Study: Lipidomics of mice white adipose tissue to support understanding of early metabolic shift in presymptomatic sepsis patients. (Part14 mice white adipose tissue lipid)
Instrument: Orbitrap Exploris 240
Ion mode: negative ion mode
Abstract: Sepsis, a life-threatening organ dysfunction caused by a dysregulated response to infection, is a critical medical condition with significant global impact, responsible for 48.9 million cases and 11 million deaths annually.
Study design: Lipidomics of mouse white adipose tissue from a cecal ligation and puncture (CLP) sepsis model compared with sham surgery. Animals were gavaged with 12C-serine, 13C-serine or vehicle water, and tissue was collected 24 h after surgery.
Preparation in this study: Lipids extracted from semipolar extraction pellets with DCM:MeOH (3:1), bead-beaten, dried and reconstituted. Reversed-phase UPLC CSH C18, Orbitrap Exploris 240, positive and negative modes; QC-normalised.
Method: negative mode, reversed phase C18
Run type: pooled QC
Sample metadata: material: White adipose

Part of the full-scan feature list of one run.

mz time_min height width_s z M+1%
220.814 0.55 7.9e6 3 - -
218.817 0.55 7.2e6 3 - -
298.943 0.60 1.4e7 3 1 4
206.973 0.61 4.3e6 5 1 4
328.995 0.63 6.5e6 5 1 13
223.028 0.65 9.8e6 5 - -
357.007 0.65 4.4e6 5 1 18
281.010 0.66 4.6e6 6 1 10
385.021 0.72 9.7e6 3 1 25
403.945 0.72 8.0e6 3 1 30
413.974 0.72 4.8e6 5 1 29
297.047 0.74 2.3e7 3 - -
298.047 0.74 4.6e6 3 - -
202.079 0.75 3.2e6 9 - -
225.008 0.76 1.9e7 4 - -
223.028 0.76 1.6e7 5 - -
239.060 0.76 5.3e6 5 - -
383.982 0.77 1.3e7 5 1 26
355.028 0.78 2.2e7 5 1 20
532.038 0.78 1.3e7 4 1 45
431.027 0.78 3.0e6 4 1 28
373.953 0.79 1.2e7 5 1 20
578.043 0.80 6.2e6 3 1 40
401.034 0.82 2.0e7 4 1 22
624.049 0.82 1.1e7 3 1 47
595.095 0.82 1.0e7 3 1 48
614.020 0.82 7.9e6 3 1 45
371.066 0.82 6.6e6 4 1 29
477.964 0.85 3.8e6 7 1 35
459.040 0.87 3.7e6 8 1 31
299.026 0.88 5.6e6 5 - -
652.062 0.88 4.8e6 3 1 57
429.047 0.89 2.5e7 4 1 28
458.001 0.89 1.3e7 5 1 31
680.075 0.89 1.0e7 3 1 61
447.972 0.90 1.8e7 7 1 31
437.943 0.90 7.1e6 5 1 27
489.014 1.01 4.1e6 4 1 35
507.939 1.01 3.2e6 4 1 37
313.078 1.02 1.0e7 4 1 22
680.075 1.02 4.6e6 3 1 64
513.941 1.05 5.2e6 4 1 32
523.969 1.05 4.5e6 4 1 38
389.076 1.06 1.0e8 3 1 33
435.082 1.06 5.4e7 3 1 33
505.045 1.06 1.8e7 4 1 34
832.070 1.06 1.6e7 3 1 72
425.053 1.06 6.5e6 3 1 31
202.079 1.06 5.7e6 4 1 8
868.047 1.06 4.4e6 3 1 69
803.117 1.06 4.3e6 3 1 71
830.091 1.07 9.0e6 2 1 74
373.045 1.08 8.2e6 5 1 28
503.066 1.10 2.7e7 6 1 34
532.019 1.10 1.2e7 6 1 39
828.113 1.10 1.0e7 5 1 69
521.991 1.12 1.6e7 6 1 37
511.962 1.12 6.8e6 5 1 35
533.058 1.35 1.1e7 3 1 40
551.983 1.35 8.7e6 3 1 39
562.012 1.35 5.2e6 3 1 38
980.108 1.35 4.1e6 3 1 85
587.960 1.35 4.1e6 3 1 35
463.095 1.35 3.9e6 3 1 46
499.072 1.35 3.6e6 3 1 42
375.041 1.35 3.5e6 3 1 24
540.330 1.36 4.5e6 4 1 28
532.020 1.36 3.6e6 6 1 38
503.066 1.37 8.2e6 5 1 36
521.991 1.37 5.9e6 6 1 36
581.957 1.38 6.7e6 3 1 40
563.033 1.39 7.6e6 3 1 44
591.986 1.39 3.9e6 3 1 48
447.064 1.40 9.8e6 3 1 41
225.008 1.40 9.1e6 3 - -
297.047 1.40 8.2e6 6 - -
577.085 1.42 3.2e7 7 1 45
976.150 1.42 1.3e7 6 1 84
606.038 1.42 1.0e7 8 - -
573.390 1.42 3.4e6 4 1 32
1012.126 1.42 3.4e6 7 1 82
373.045 1.43 6.6e7 3 1 32
223.028 1.43 4.9e7 4 - -
239.060 1.43 4.6e7 4 - -
463.095 1.43 1.4e7 3 1 41
509.100 1.43 6.9e6 3 1 42
224.027 1.43 6.8e6 4 1 8
240.059 1.43 5.9e6 4 1 8
241.056 1.43 5.2e6 4 - -
225.025 1.43 4.9e6 4 - -
579.063 1.43 4.9e6 3 1 45
202.079 1.43 4.4e6 5 1 10
607.039 1.46 4.6e6 8 - -
585.981 1.48 7.7e6 8 1 45
596.009 1.49 1.4e7 8 1 50
449.043 1.57 3.2e6 5 1 36
655.061 1.58 4.3e6 4 1 48
567.088 1.68 4.3e6 3 1 46
683.057 1.68 3.5e6 4 1 55
596.009 1.78 4.8e6 7 1 45
577.085 1.78 4.5e6 9 - -
473.073 1.81 5.9e6 5 1 29
491.998 1.81 3.2e6 5 1 30
626.002 1.83 3.6e6 4 1 52
607.077 1.83 3.3e6 4 1 45
447.064 1.86 8.3e6 3 1 39
357.013 1.86 3.2e6 3 1 31
299.026 1.88 5.7e6 3 - -
651.104 1.99 2.5e7 10 1 54
659.999 1.99 7.5e6 10 1 56
299.026 1.99 4.8e6 4 - -
371.066 1.99 3.3e6 3 1 31
1162.163 2.00 4.8e6 6 1 76
202.079 2.00 4.8e6 6 1 12
1160.164 2.00 3.6e6 5 1 110
239.060 2.01 1.4e8 5 - -
223.028 2.01 8.4e7 5 - -
581.140 2.01 2.3e7 5 1 52
240.059 2.01 1.8e7 5 1 9
241.056 2.01 1.3e7 5 - -
224.027 2.01 1.1e7 5 1 8
1124.188 2.01 9.3e6 6 1 99
313.078 2.02 5.9e7 5 1 22
297.047 2.02 9.0e6 5 - -
225.025 2.02 8.5e6 5 - -
571.111 2.03 3.4e6 7 1 52
673.026 2.03 3.1e6 10 - -
680.057 2.06 6.9e6 10 1 59
523.062 2.07 8.2e6 4 1 50
670.028 2.09 9.7e6 10 1 53
454.134 2.14 5.5e6 3 1 23
671.099 2.14 5.1e6 3 1 59
595.101 2.15 4.8e6 4 1 55
445.239 2.15 3.2e6 6 1 20
371.066 2.16 5.9e6 6 1 29
667.533 2.18 2.1e7 3 1 40
666.536 2.18 5.1e6 3 - -
454.134 2.22 5.2e6 4 1 20
567.088 2.23 1.3e8 3 1 49
521.082 2.23 3.9e7 4 1 46
557.059 2.23 7.6e6 3 1 45
1043.172 2.23 3.5e6 3 1 100
507.121 2.24 7.7e6 8 1 41
635.075 2.24 6.6e6 4 1 46
299.026 2.24 4.7e6 5 - -
655.976 2.25 3.2e6 4 1 53
637.050 2.25 3.0e6 3 1 52
671.099 2.27 2.5e7 4 1 62
447.064 2.29 1.4e7 4 1 36
672.005 2.29 4.2e6 3 1 52
653.080 2.29 3.9e6 4 1 56
651.105 2.29 3.6e6 5 1 53
596.009 2.33 1.1e7 3 1 47
577.085 2.34 2.3e7 3 1 42
497.093 2.34 1.6e7 5 1 43
585.981 2.34 1.1e7 3 1 36
976.150 2.34 7.7e6 3 1 89
589.976 2.34 3.8e6 3 - -
575.109 2.35 3.8e6 5 1 46
923.238 2.36 1.6e7 4 1 88
461.116 2.37 1.1e9 5 1 43
507.121 2.37 4.9e8 7 1 46
465.110 2.37 2.6e7 5 1 25
202.079 2.37 1.8e7 7 1 10
203.087 2.37 5.8e6 7 - -
417.072 2.37 4.8e6 6 1 37
606.038 2.37 4.4e6 6 - -
371.065 2.37 4.4e6 5 1 22
223.028 2.37 4.3e6 6 - -
279.233 2.39 4.8e6 3 - -
450.103 2.39 4.1e6 4 - -
440.074 2.40 4.5e6 5 1 30
325.184 2.40 4.3e6 3 - -
521.083 2.40 3.8e6 4 1 52
311.169 2.40 3.7e6 3 - -
671.099 2.41 6.8e7 4 1 64
717.105 2.41 3.8e7 4 1 60
567.088 2.41 1.6e7 3 1 57
389.076 2.41 1.5e7 7 1 32
373.045 2.42 4.6e6 4 1 27
445.084 2.42 4.3e6 5 1 38
607.059 2.60 3.7e6 4 1 44
671.099 2.68 5.9e6 4 1 62
670.028 2.81 4.6e6 5 1 52
651.104 2.81 3.3e6 5 1 53
744.047 2.88 7.8e6 10 - -
727.121 2.88 7.7e6 8 1 40
734.018 2.88 6.4e6 9 1 59
746.045 2.88 5.4e6 10 1 50
725.122 2.92 1.7e7 8 1 62
1272.225 2.92 5.8e6 7 1 119
681.156 2.92 4.1e6 6 1 67
313.078 2.93 2.9e8 5 1 24
655.159 2.93 1.3e8 5 1 61
239.060 2.93 5.0e7 5 - -
223.028 2.93 2.9e7 5 - -
297.047 2.93 2.8e7 5 - -
387.097 2.93 2.0e7 5 1 35
202.079 2.93 7.3e6 6 1 15
645.130 2.93 7.2e6 10 1 56
